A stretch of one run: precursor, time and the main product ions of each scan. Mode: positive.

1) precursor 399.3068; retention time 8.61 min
mz	relative abundance (%)
76.0600	18
163.0615	69
198.0125	56
227.2520	29
245.1028	85
254.8080	73
265.0865	50
284.8289	95
304.7314	66
337.0714	100
338.0624	82
353.8657	44
397.0486	53

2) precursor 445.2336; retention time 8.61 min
mz	relative abundance (%)
80.9355	13
136.0667	13
227.0138	10
227.1355	11
233.0774	10
243.1670	14
312.9895	9
333.0997	18
369.1588	16
371.0855	11
396.8058	10
443.2814	12
443.3414	21
445.2307	100

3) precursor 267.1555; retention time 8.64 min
mz	relative abundance (%)
155.0993	16
165.0992	12
205.9441	17
249.1305	17
251.1212	10
251.2005	17
257.9938	13
267.1516	100

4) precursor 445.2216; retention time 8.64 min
mz	relative abundance (%)
95.0523	10
189.0414	10
225.0501	9
233.0826	9
255.0630	9
259.0308	15
285.0550	18
315.0607	8
316.0713	7
337.1076	9
404.9771	7
443.2465	21
443.3336	38
445.2271	100

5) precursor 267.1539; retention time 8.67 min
mz	relative abundance (%)
91.0552	23
99.0819	24
221.1744	17
223.1610	18
224.1633	4
231.1076	28
233.0748	7
248.1160	21
249.1559	13
249.1987	14
250.1504	20
267.1563	100

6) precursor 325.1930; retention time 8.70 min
mz	relative abundance (%)
126.0079	34
156.0264	42
189.0438	42
230.8584	34
261.8953	40
296.0081	100
303.8770	38
305.1688	16
323.1668	23
323.2200	41

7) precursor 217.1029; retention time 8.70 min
mz	relative abundance (%)
93.9553	13
144.1358	14
191.0981	17
217.1023	100

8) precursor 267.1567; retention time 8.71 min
mz	relative abundance (%)
205.1844	8
231.0207	7
249.1383	16
249.2129	9
267.1547	100

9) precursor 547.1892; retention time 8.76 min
mz	relative abundance (%)
193.0096	9
208.8713	13
233.0789	43
234.0822	9
250.1110	14
309.1666	10
332.0828	10
337.0778	68
337.1054	100
338.0629	18
338.1089	27
343.2212	12
365.1228	9
460.1135	10

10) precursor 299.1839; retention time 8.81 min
mz	relative abundance (%)
141.1222	21
211.0947	22
213.0516	15
241.1404	17
251.1861	11
252.2329	7
254.1842	11
279.0822	8
279.2272	34
280.2280	8
297.1580	12
297.3019	7
299.1853	100

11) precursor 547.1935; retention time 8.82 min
mz	relative abundance (%)
233.0708	27
234.0870	5
235.0402	8
287.9638	8
302.3725	8
324.1227	6
326.9968	12
335.1382	5
337.0307	5
337.1044	100
338.1114	25
381.1952	4
384.3495	5
545.3786	6

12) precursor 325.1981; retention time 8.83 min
mz	relative abundance (%)
170.1948	17
217.0728	13
221.1501	13
265.2527	9
281.9639	13
302.9136	12
323.1189	9
325.1943	100

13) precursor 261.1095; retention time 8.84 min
mz	relative abundance (%)
208.9957	5
259.0932	5
261.1081	100

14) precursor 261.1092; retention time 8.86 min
mz	relative abundance (%)
95.0585	5
202.0604	4
203.1644	4
261.1122	100

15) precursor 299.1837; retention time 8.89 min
mz	relative abundance (%)
137.1259	65
262.8687	63
280.2390	69
283.2487	100

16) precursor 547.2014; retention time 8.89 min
mz	relative abundance (%)
205.0414	8
233.0755	21
315.1630	8
329.0363	9
337.0121	10
337.1015	100
338.1165	16
339.0723	7
339.1217	7
343.2284	8
366.1124	6
487.2774	8
544.4260	9
545.2770	7

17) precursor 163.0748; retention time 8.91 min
mz	relative abundance (%)
106.0354	16
163.0748	100

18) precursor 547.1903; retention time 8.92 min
mz	relative abundance (%)
212.9997	11
230.0124	8
233.0733	51
323.1486	16
335.2219	11
337.0337	10
337.0935	100
337.9649	9
338.1074	39
339.1059	10
359.2577	9
431.2423	8
461.0174	10
485.4228	13

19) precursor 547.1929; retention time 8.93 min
mz	relative abundance (%)
196.0653	14
207.0588	8
233.0433	8
233.0741	16
234.0798	8
311.2582	14
337.0229	17
337.0715	33
337.1037	100
338.0963	11
340.1156	10
344.0222	9
375.2478	8
505.0377	13

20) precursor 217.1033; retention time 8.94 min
mz	relative abundance (%)
158.1519	14
183.1031	21
217.1040	100

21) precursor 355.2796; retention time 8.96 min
mz	relative abundance (%)
163.0927	88
172.0009	100
223.0522	72
347.6880	34
353.2299	88
353.3681	66

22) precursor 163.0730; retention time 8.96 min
mz	relative abundance (%)
105.0336	37
105.0602	5
122.0858	25
163.0729	100

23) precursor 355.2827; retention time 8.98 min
mz	relative abundance (%)
145.1232	8
163.0923	6
190.8919	10
239.1188	6
271.2036	4
297.2278	4
315.9473	6
353.1862	5
355.2789	100

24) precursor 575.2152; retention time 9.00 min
mz	relative abundance (%)
233.0760	23
255.0130	15
259.0818	14
261.1057	42
262.1056	28
263.0732	12
275.0767	14
289.2122	19
337.0986	94
338.1065	26
365.1313	100
366.0897	12
366.1460	11
563.3608	13

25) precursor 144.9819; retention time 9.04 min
mz	relative abundance (%)
88.0762	10
100.0718	5
103.9458	20
121.8903	11
121.9659	90
123.1482	4
131.9623	5
144.9803	100

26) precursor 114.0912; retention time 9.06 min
mz	relative abundance (%)
114.0545	9
114.0906	100
114.2336	4

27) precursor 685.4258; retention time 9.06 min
mz	relative abundance (%)
117.0907	10
179.1791	9
233.0730	15
233.1420	9
337.1088	11
339.1041	11
339.1480	10
340.1123	9
341.1925	10
365.1410	17
367.1508	9
368.1506	24
468.4149	9
685.4205	100

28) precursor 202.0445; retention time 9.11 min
mz	relative abundance (%)
155.9779	8
163.0970	7
186.0851	12
202.0474	100

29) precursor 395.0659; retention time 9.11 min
mz	relative abundance (%)
80.9507	12
158.0998	17
267.0757	6
311.1553	12
312.2755	15
337.0537	6
337.0994	100
338.0672	9
338.1079	18
376.2018	12
377.3342	13
378.3252	11
393.1884	10
393.2629	14

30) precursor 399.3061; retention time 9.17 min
mz	relative abundance (%)
101.1026	13
265.9793	8
337.1004	7
337.1239	4
399.3065	100

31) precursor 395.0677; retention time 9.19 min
mz	relative abundance (%)
125.0958	16
176.0761	16
183.2047	21
333.1952	12
337.1094	100
338.0233	8
338.0955	28
338.3138	9
339.1085	9
371.2473	16
378.3307	10
391.9817	12
393.1808	16
393.2876	13

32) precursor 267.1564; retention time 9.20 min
mz	relative abundance (%)
127.0959	18
243.0237	5
249.1738	8
250.1485	12
251.1935	9
265.0012	14
265.1422	21
267.1557	100

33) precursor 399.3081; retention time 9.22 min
mz	relative abundance (%)
106.9635	8
263.0324	10
339.1316	6
369.1180	4
397.2854	7
399.3126	100

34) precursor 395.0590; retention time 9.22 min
mz	relative abundance (%)
80.9474	14
89.0623	23
161.1398	13
195.0936	14
202.1632	15
271.1551	11
337.0371	10
337.1022	100
337.1789	8
338.0973	8
338.1131	12
361.9413	8
377.3232	28
393.1730	11

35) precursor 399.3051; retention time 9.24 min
mz	relative abundance (%)
182.9799	8
234.0883	10
263.2362	9
299.1587	11
337.0665	12
337.1001	27
338.1212	10
339.1053	15
343.2361	6
352.3351	5
397.3021	20
399.3018	100

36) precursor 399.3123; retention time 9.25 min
mz	relative abundance (%)
117.0823	77
190.8998	98
233.0673	50
233.1385	83
234.1056	79
238.0281	35
261.1045	44
337.0974	92
337.1221	92
355.9893	100
357.2106	75
393.9213	79
397.0939	71
397.2847	81

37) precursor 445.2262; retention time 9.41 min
mz	relative abundance (%)
131.0900	7
134.0785	13
233.0796	8
309.2107	8
315.1109	12
315.1892	9
359.2543	13
389.0972	9
389.1714	15
443.2072	12
443.2584	8
443.3146	23
443.3620	7
445.2308	100

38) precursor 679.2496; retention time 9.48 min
mz	relative abundance (%)
337.1031	47
338.1067	12
339.1141	2
365.1338	100
366.1389	25
367.1270	3
367.1429	3

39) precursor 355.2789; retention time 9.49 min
mz	relative abundance (%)
214.7516	3
222.0537	11
224.2463	2
279.2371	4
284.9190	2
321.2086	5
340.1767	8
355.2814	100

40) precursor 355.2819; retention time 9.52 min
mz	relative abundance (%)
170.9950	8
172.9509	5
173.1309	10
222.0467	11
279.1517	6
279.2071	10
280.2342	7
311.1706	8
355.2863	100

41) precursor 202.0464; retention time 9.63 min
mz	relative abundance (%)
200.9468	16
201.1089	11
202.0450	100
202.1844	4

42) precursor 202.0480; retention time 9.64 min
mz	relative abundance (%)
201.0756	16
202.0472	100
202.0864	25
202.1158	19

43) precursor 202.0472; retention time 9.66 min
mz	relative abundance (%)
117.9590	10
158.0818	8
178.9535	11
202.0480	100

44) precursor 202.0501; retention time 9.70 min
mz	relative abundance (%)
87.0289	15
196.9393	16
198.9616	18
202.0509	100

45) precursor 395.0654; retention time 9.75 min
mz	relative abundance (%)
133.0782	13
199.1399	24
231.0288	10
259.1918	12
325.2144	9
337.0504	20
337.1063	100
338.0609	17
338.1062	32
339.1122	18
367.1971	9
377.2882	10
377.3200	28
379.1889	9

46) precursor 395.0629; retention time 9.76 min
mz	relative abundance (%)
85.0633	16
195.1095	13
201.0260	12
255.2189	12
336.8799	13
337.0591	23
337.1013	100
338.0740	16
338.0903	15
339.0938	10
393.0276	15
393.1911	9
393.2353	9
393.3019	10

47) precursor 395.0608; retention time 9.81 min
mz	relative abundance (%)
80.9505	14
161.1307	12
195.1267	20
215.0801	11
239.1626	9
334.3111	17
336.9083	14
337.0710	29
337.1013	100
338.1028	38
372.1393	12
372.9945	11
377.3144	37
378.3273	9

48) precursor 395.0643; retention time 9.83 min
mz	relative abundance (%)
111.0968	20
196.1304	13
205.0120	18
337.0946	100
338.0336	13
338.0982	17
339.1640	11
393.1973	17
393.2993	12

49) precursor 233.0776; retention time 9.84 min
mz	relative abundance (%)
190.1459	5
190.8314	6
233.0787	100

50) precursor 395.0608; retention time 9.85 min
mz	relative abundance (%)
149.8095	12
151.1368	11
195.1093	9
225.1020	9
227.1916	8
290.1425	9
313.0378	7
333.1775	8
333.2988	6
337.1031	100
338.0720	11
338.1028	7
339.0999	5
377.3103	15

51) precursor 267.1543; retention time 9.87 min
mz	relative abundance (%)
162.0909	73
163.0608	100
185.0771	60
235.7523	22
250.1429	49
265.1126	63
265.1381	37

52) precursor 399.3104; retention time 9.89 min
mz	relative abundance (%)
293.1526	8
313.1982	9
337.0910	19
338.0773	5
347.1071	4
358.1639	9
397.1401	9
399.3052	100

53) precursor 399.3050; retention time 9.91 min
mz	relative abundance (%)
82.9467	57
93.9076	72
121.0575	87
255.0683	75
261.1044	50
275.0314	78
284.8262	84
295.9960	26
299.0684	100
337.0937	90
337.1208	72
397.2339	82
397.2959	47

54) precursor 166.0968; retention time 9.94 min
mz	relative abundance (%)
124.0897	100
148.0876	20
149.0870	58

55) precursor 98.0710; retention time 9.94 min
mz	relative abundance (%)
97.0758	45
98.0505	17
98.0733	100

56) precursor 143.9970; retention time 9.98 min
mz	relative abundance (%)
84.9599	12
102.9753	12
113.9569	14
114.9497	13
115.9580	13
116.9698	27
117.9787	31
118.9680	15
121.9660	100
123.9530	16
131.9605	13
132.9672	46
133.9557	22
133.9762	21

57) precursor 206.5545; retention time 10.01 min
mz	relative abundance (%)
105.0344	100
106.0349	34
125.9595	27
125.9809	10
131.9701	18
143.9938	31
149.0578	26
162.0036	12
172.9949	19
182.9533	18
184.9794	18
185.0030	17
197.0025	13
200.9677	14

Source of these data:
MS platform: maXis
Sample: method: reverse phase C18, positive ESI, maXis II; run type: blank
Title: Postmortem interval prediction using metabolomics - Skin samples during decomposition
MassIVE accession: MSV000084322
